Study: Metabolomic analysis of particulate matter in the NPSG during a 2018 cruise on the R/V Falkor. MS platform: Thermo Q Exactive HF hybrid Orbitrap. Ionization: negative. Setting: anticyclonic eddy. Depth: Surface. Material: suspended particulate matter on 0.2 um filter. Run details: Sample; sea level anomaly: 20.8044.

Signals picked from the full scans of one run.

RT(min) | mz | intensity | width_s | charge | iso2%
21.46 | 458.833 | 3.1e5 | 8 | - | -
21.46 | 287.912 | 3.0e5 | 18 | - | -
21.46 | 652.816 | 2.5e5 | 4 | - | -
21.48 | 302.891 | 6.6e5 | 16 | - | -
21.48 | 556.806 | 6.5e5 | 14 | - | -
21.48 | 747.246 | 5.1e5 | 9 | - | -
21.48 | 694.265 | 5.1e5 | 9 | - | -
21.48 | 833.215 | 4.2e5 | 8 | - | -
21.48 | 352.868 | 3.5e5 | 4 | - | -
21.48 | 874.702 | 3.1e5 | 13 | - | -
21.48 | 524.806 | 2.7e5 | 10 | - | -
21.48 | 671.793 | 2.6e5 | 8 | - | -
21.48 | 499.840 | 2.4e5 | 10 | - | -
21.48 | 676.777 | 2.1e5 | 7 | - | -
21.49 | 737.418 | 6.8e5 | 9 | 3 | -
21.49 | 376.869 | 6.5e5 | 11 | - | -
21.49 | 356.873 | 5.6e5 | 10 | - | -
21.49 | 376.371 | 5.5e5 | 23 | - | -
21.49 | 681.753 | 4.9e5 | 12 | - | -
21.49 | 291.895 | 4.6e5 | 6 | - | -
21.49 | 727.251 | 4.2e5 | 33 | - | -
21.49 | 98.024 | 3.3e5 | 7 | - | -
21.49 | 327.904 | 3.1e5 | 26 | - | -
21.49 | 663.776 | 2.3e5 | 8 | - | -
21.49 | 112.984 | 2.1e5 | 8 | - | -
21.50 | 92.024 | 6.5e5 | 9 | - | -
21.50 | 65.997 | 4.7e5 | 8 | - | -
21.50 | 383.857 | 3.7e5 | 6 | - | -
21.50 | 312.876 | 3.6e5 | 16 | - | -
21.50 | 363.860 | 3.1e5 | 13 | - | -
21.50 | 125.034 | 2.3e5 | 10 | - | -
21.50 | 351.874 | 2.1e5 | 4 | - | -
21.50 | 116.024 | 2.1e5 | 6 | - | -
21.50 | 93.008 | 1.7e5 | 3 | - | -
